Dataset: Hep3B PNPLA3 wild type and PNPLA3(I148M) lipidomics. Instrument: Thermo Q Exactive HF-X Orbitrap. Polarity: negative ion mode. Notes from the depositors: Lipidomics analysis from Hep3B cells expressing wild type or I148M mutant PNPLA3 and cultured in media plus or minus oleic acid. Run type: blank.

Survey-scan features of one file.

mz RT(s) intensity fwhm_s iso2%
732.6263 706 1.8e4 10 -
774.6400 706 1.8e4 7 -
229.1080 706 1.7e4 61 -
845.5365 706 1.5e4 9 -
277.1447 706 1.3e4 16 -
280.0552 706 1.3e4 47 -
328.1280 707 2.0e4 31 -
257.1760 707 1.8e4 45 -
826.6375 707 1.8e4 20 -
332.9221 707 1.5e4 41 -
572.9245 707 1.4e4 12 -
229.9370 707 1.3e4 15 -
691.5566 707 1.1e4 6 -
214.5081 708 3.7e4 34 -
757.6473 708 2.1e4 20 -
269.2124 708 1.3e4 6 -
688.9584 708 1.1e4 5 -
456.4142 708 1.0e4 12 -
534.8877 709 2.0e4 34 -
210.9161 709 1.5e4 17 -
504.9372 709 1.3e4 25 -
530.3100 709 1.1e4 18 -
336.9420 709 1.1e4 13 -
315.1161 709 1.1e4 5 -
215.0045 709 9.0e3 16 -
299.2594 710 1.6e4 11 -
306.9193 710 1.5e4 10 -
717.6120 710 1.2e4 9 -
299.1867 710 9.2e3 9 -
465.4317 710 8.6e3 5 -
224.9988 712 1.2e4 25 -
629.4436 712 1.2e4 13 -
754.8259 713 1.4e4 6 -
760.8437 713 1.1e4 11 -
862.5958 714 1.6e4 27 -
499.4363 714 1.1e4 15 -
409.3112 714 1.1e4 6 -
481.3326 715 1.8e4 57 -
858.5748 715 1.7e4 11 -
215.1380 715 1.7e4 29 -
484.4456 715 1.6e4 13 -
724.8743 715 1.2e4 6 -
286.0269 715 1.1e4 7 -
214.5052 715 3.4e4 14 -
298.1563 715 1.3e4 10 -
213.1131 715 1.1e4 10 -
297.2435 715 9.1e3 6 -
207.9309 716 2.2e4 58 -
340.2033 716 1.8e4 43 -
708.8298 716 1.2e4 9 -
323.1226 716 1.1e4 20 -
243.9531 716 1.1e4 12 -
1167.2600 717 3.5e4 5 -
248.8878 717 1.4e4 28 -
722.5884 717 1.2e4 7 -
488.0001 717 1.1e4 5 -
204.0411 718 1.3e4 25 -
761.6058 718 1.1e4 12 -
499.1565 718 8.5e3 5 -
306.9192 719 1.7e4 11 -
473.2829 719 1.6e4 60 -
374.9069 719 1.3e4 21 -
260.0359 719 1.2e4 9 -
335.8911 719 1.2e4 25 -
270.8602 719 1.1e4 20 -
492.8991 720 1.8e4 50 -
465.4312 720 1.1e4 19 -
311.2231 721 1.6e4 14 -
271.1918 721 1.6e4 15 -
302.8292 721 1.6e4 39 -
602.8757 721 1.5e4 15 -
496.4820 721 1.3e4 11 -
527.4671 722 1.4e4 6 -
436.9493 722 1.4e4 33 -
497.4584 722 1.3e4 11 -
424.9116 722 1.3e4 30 -
691.5555 723 1.4e4 5 -
841.5791 723 1.3e4 14 -
760.5864 724 1.8e4 42 -
845.5363 724 1.4e4 17 -
235.0849 724 1.2e4 7 -
367.9069 725 1.7e4 32 -
560.8868 725 1.4e4 23 -
402.9848 725 1.3e4 12 -
298.1567 725 1.3e4 7 -
504.8668 725 1.2e4 13 -
712.8410 726 1.6e4 34 -
537.5256 726 1.5e4 11 -
385.9389 726 1.2e4 14 -
634.8926 726 1.1e4 12 -
670.8630 727 1.3e4 6 -
229.0900 727 1.2e4 20 -
356.9241 727 1.2e4 12 -
229.9371 727 8.9e3 7 -
215.0045 728 1.1e4 8 -
576.8643 729 3.0e4 7 -
257.1395 729 1.2e4 14 -
227.1289 729 1.1e4 6 -
718.8567 730 1.2e4 22 -
213.1130 730 1.2e4 11 -
286.0269 731 1.9e4 33 -
355.1586 731 1.5e4 29 -
212.8814 731 1.4e4 23 -
466.8999 732 1.3e4 24 -
602.8763 733 1.5e4 11 -
540.9057 733 2.2e4 50 -
816.6068 733 1.7e4 30 -
277.1447 734 2.0e4 35 -
245.9836 734 1.9e4 23 -
758.5885 734 1.7e4 18 -
394.8925 734 1.6e4 16 -
464.9550 734 1.2e4 7 -
618.8515 735 3.1e4 24 -
230.9861 735 2.3e4 40 -
243.1237 735 1.5e4 51 -
749.6164 736 2.5e4 13 -
806.6693 736 1.9e4 14 -
608.8933 736 1.8e4 13 -
412.3881 736 1.6e4 83 -
335.8912 736 1.3e4 10 -
691.5559 736 1.2e4 7 -
409.3113 737 1.5e4 6 -
666.8429 737 1.3e4 5 -
539.5048 737 1.3e4 38 -
430.0690 737 1.3e4 9 -
328.9031 737 1.1e4 14 -
841.6299 738 1.7e4 13 -
472.9177 739 1.8e4 20 -
229.1080 739 1.7e4 18 -
296.9815 739 1.5e4 42 -
805.6661 740 3.3e4 18 -
754.6692 740 1.6e4 7 -
530.3100 740 1.3e4 5 -
510.4973 740 1.2e4 4 -
270.8603 740 1.1e4 11 -
315.1161 740 1.1e4 4 -
551.5406 740 1.1e4 8 -
356.9238 740 1.1e4 10 -
243.9532 740 1.1e4 7 -
816.5651 741 2.9e4 74 -
604.8723 741 2.2e4 74 -
628.8755 741 1.2e4 6 -
371.1534 742 1.5e4 30 -
385.9387 742 1.4e4 7 -
297.2436 742 1.3e4 24 -
845.5355 742 1.2e4 6 -
716.6168 743 2.1e4 61 -
302.8306 743 1.7e4 28 -
722.5890 743 1.6e4 36 -
760.8428 743 1.5e4 6 -
602.8755 743 1.4e4 4 -
737.6786 743 2.3e4 15 -
210.8837 743 2.0e4 6 -
221.1545 743 1.7e4 90 -
436.9493 743 1.2e4 16 -
334.9974 743 8.3e3 5 -
760.5861 744 1.7e4 20 -
299.2593 744 1.6e4 16 -
398.9119 744 1.4e4 6 -
330.0364 744 1.3e4 19 -
383.3535 744 1.3e4 7 -
303.9135 745 1.8e4 35 -
294.9824 745 1.4e4 25 -
312.8882 745 1.2e4 6 -
396.8910 746 1.6e4 17 -
560.8870 746 1.6e4 22 -
269.2126 746 1.5e4 8 -
204.9566 746 1.1e4 5 -
228.9633 746 1.0e4 9 -
235.0848 747 1.5e4 16 -
640.8421 747 1.5e4 33 -
213.1130 747 1.3e4 27 -
504.9367 748 1.9e4 45 -
761.6029 748 1.9e4 13 -
242.9058 748 1.6e4 21 -
465.4314 748 1.4e4 5 -
504.8658 748 1.4e4 32 -
862.5948 749 1.7e4 27 -
672.8620 749 1.5e4 7 -
217.1122 750 1.8e4 33 -
657.4749 750 1.6e4 25 -
214.9091 750 1.1e4 11 -
260.9163 751 1.9e4 45 -
473.2827 751 1.8e4 36 -
628.8738 751 1.4e4 10 -
572.9247 751 1.4e4 18 -
497.4582 751 1.1e4 18 -
294.1795 752 1.7e4 49 -
215.1379 752 1.6e4 14 -
243.9531 752 1.3e4 10 -
374.9070 752 1.3e4 19 -
315.1159 752 1.1e4 11 -
210.9161 752 1.8e4 51 -
506.9814 752 1.4e4 16 -
241.1079 752 1.3e4 14 -
634.8923 752 1.1e4 5 -
373.0502 753 1.4e4 31 -
226.9847 753 1.4e4 8 -
725.5462 754 1.5e4 6 -
295.9520 754 1.3e4 15 -
298.1562 754 1.2e4 14 -
602.8755 756 1.8e4 21 -
277.1446 756 1.5e4 5 -
297.1617 756 1.1e4 13 -
754.8267 757 1.4e4 7 -
466.8999 757 1.3e4 17 -
283.1916 757 1.3e4 25 -
298.9572 757 1.3e4 10 -
221.0818 757 1.2e4 11 -
250.9815 757 1.1e4 7 -
271.1554 757 1.0e4 16 -
239.0923 758 2.0e4 42 -
334.9973 758 1.7e4 7 -
758.5884 758 1.7e4 8 -
306.9191 758 1.6e4 25 -
600.9308 758 9.4e3 7 -
216.9807 759 1.3e4 23 -
524.5133 759 1.3e4 14 -
412.3879 759 1.3e4 10 -
629.4440 759 1.3e4 14 -
420.9053 760 1.2e4 6 -
738.5830 761 2.6e4 37 -
455.1541 761 9.3e3 12 -
572.8546 761 1.8e4 56 -
272.8609 761 1.7e4 22 -
712.8394 761 1.6e4 12 -
534.8874 761 1.5e4 20 -
315.1157 761 1.4e4 7 -
371.1533 761 1.4e4 21 -
204.0410 762 1.2e4 10 -
230.9098 763 1.5e4 32 -
328.1280 763 1.4e4 10 -
492.8990 763 1.4e4 9 -
269.8612 763 1.3e4 20 -
760.8443 763 1.2e4 6 -
510.4979 764 1.7e4 14 -
816.6066 764 1.7e4 30 -
566.9048 764 1.7e4 24 -
404.9291 764 1.6e4 10 -
845.5353 764 1.5e4 14 -
383.3533 764 1.2e4 6 -
383.1898 764 1.0e4 7 -
229.1080 765 1.6e4 24 -
499.4363 765 1.4e4 19 -
312.8885 766 1.4e4 12 -
239.9029 766 1.3e4 5 -
488.0005 766 1.2e4 6 -
697.5094 767 2.4e4 11 -
469.4264 767 1.7e4 34 -
260.0358 767 1.1e4 8 -
857.5723 769 2.4e4 13 -
367.9067 769 1.6e4 40 -
424.9114 769 1.4e4 35 -
217.1122 770 2.1e4 4 -
216.9809 770 1.1e4 7 -
795.6342 771 2.0e4 9 -
229.9370 771 1.5e4 36 -
334.9971 771 1.2e4 6 -
362.8757 771 2.4e4 18 -
841.6294 772 1.8e4 17 -
239.1288 772 1.7e4 57 -
329.2335 773 2.0e4 12 -
691.5553 773 1.5e4 13 -
242.1759 774 2.7e4 6 -
211.0973 774 2.4e4 25 -
274.0880 774 2.4e4 14 -
498.9171 775 2.5e4 6 -
385.9387 777 3.5e4 9 -
482.8766 777 3.3e4 9 -
599.5205 777 3.2e4 18 -
204.9701 777 2.9e4 13 -
550.8644 777 2.5e4 35 -
233.1545 777 2.4e4 8 -
812.5854 777 2.3e4 33 -
226.9111 778 3.7e4 235 -
302.8303 778 3.1e4 15 -
235.9317 778 2.9e4 10 -
488.8936 778 2.6e4 20 -
243.1601 778 2.6e4 38 -
1028.8054 778 3.7e4 8 -
249.0325 778 3.5e4 16 -
527.4670 778 3.4e4 9 -
227.9817 778 3.3e4 13 -
537.5256 779 3.2e4 13 -
508.8762 779 3.1e4 29 -
236.1052 779 2.1e4 51 -
228.9938 780 2.6e4 4 -
481.3328 781 2.9e4 12 -
573.4947 781 2.6e4 17 -
424.9113 781 1.8e4 4 -
301.1001 782 2.7e4 120 -
826.6377 782 2.6e4 10 -
492.8992 782 2.0e4 12 -
217.1122 783 2.6e4 26 -
796.5930 783 2.5e4 9 -
226.9847 783 1.8e4 9 -
539.5051 784 1.8e4 22 -
718.8581 784 1.4e4 7 -
482.8772 785 2.0e4 10 -
551.5414 785 1.8e4 39 -
229.9370 785 1.8e4 22 -
294.9823 785 1.7e4 11 -
243.9467 785 1.6e4 10 -
330.0362 785 1.4e4 7 -
699.6163 786 2.3e4 8 -
686.8382 787 2.9e4 10 -
572.5008 787 2.0e4 7 -
504.8664 787 1.4e4 8 -
857.5720 788 2.7e4 8 -
722.5890 788 1.5e4 6 -
773.6415 789 2.0e4 7 -
472.9172 789 1.8e4 48 -
530.3101 789 1.6e4 21 -
228.9634 789 1.3e4 6 -
800.6126 790 1.6e4 12 -
230.9860 790 2.0e4 59 -
841.6293 790 1.9e4 32 -
530.8678 792 2.0e4 9 -
274.0880 792 2.0e4 23 -
272.8608 792 1.9e4 30 -
299.2593 792 1.7e4 13 -
313.1649 792 1.6e4 19 -
373.0503 792 1.4e4 30 -
235.0848 792 1.3e4 5 -
299.9796 792 1.2e4 8 -
267.0100 793 1.5e4 9 -
273.0340 793 1.4e4 15 -
355.1584 793 1.1e4 8 -
716.6168 793 2.4e4 12 -
210.8837 793 2.1e4 21 -
387.1026 795 1.7e4 15 -
374.9068 795 1.5e4 6 -
742.5958 796 2.0e4 12 -
271.2280 796 1.9e4 20 -
499.4358 796 1.6e4 12 -
229.1079 797 1.6e4 19 -
356.9240 797 1.5e4 22 -
688.9580 797 1.4e4 6 -
241.1080 797 1.2e4 9 -
385.9389 798 2.1e4 59 -
436.9495 798 1.8e4 16 -
472.0823 798 1.2e4 7 -
330.0362 798 1.2e4 12 -
499.1566 799 1.9e4 10 -
602.8754 799 1.7e4 12 -
229.0900 799 1.5e4 17 -
218.9630 799 1.2e4 9 -
233.1545 800 2.0e4 51 -
608.8932 800 1.9e4 27 -
297.2440 800 1.4e4 6 -
758.6500 800 1.4e4 12 -
269.2124 800 1.3e4 8 -
774.6407 801 1.6e4 17 -
297.1620 801 1.5e4 11 -
242.9213 802 2.2e4 50 -
800.6123 802 1.6e4 26 -
997.8683 802 1.3e4 7 -
204.9701 802 1.2e4 8 -
235.0848 802 1.2e4 10 -
239.1287 802 1.2e4 14 -
712.8412 803 1.4e4 19 -
286.0269 803 1.3e4 18 -
212.8816 803 1.3e4 7 -
295.9519 804 1.5e4 18 -
488.0003 804 1.2e4 12 -
430.0692 805 2.0e4 17 -
469.4264 805 1.7e4 12 -
227.9667 805 1.4e4 14 -
242.9059 805 1.6e4 25 -
414.8897 805 1.2e4 10 -
213.1129 806 1.4e4 14 -
398.9122 806 1.2e4 9 -
424.9115 807 1.9e4 8 -
598.8554 807 1.9e4 18 -
404.9295 808 1.7e4 37 -
243.1236 808 1.6e4 32 -
722.5894 809 1.7e4 16 -
534.8874 809 1.6e4 28 -
565.5576 809 1.2e4 9 -
717.6112 810 1.8e4 13 -
239.9028 810 1.7e4 17 -
228.9634 810 1.3e4 18 -
297.1619 810 1.1e4 6 -
727.6008 811 2.3e4 60 -
230.9099 811 1.8e4 15 -
1121.8765 812 2.0e4 9 -
283.1918 812 1.3e4 8 -
224.9988 812 1.2e4 12 -
436.9495 813 2.3e4 24 -
572.8545 813 1.7e4 40 -
267.0102 813 1.7e4 9 -
298.1564 813 1.6e4 18 -
383.3538 813 1.2e4 6 -
271.2280 815 1.6e4 12 -
602.8756 815 1.6e4 14 -
708.8293 815 1.4e4 6 -
334.9972 815 1.4e4 7 -
204.0409 815 1.2e4 16 -
540.9054 815 2.0e4 77 -
862.5946 815 1.7e4 13 -
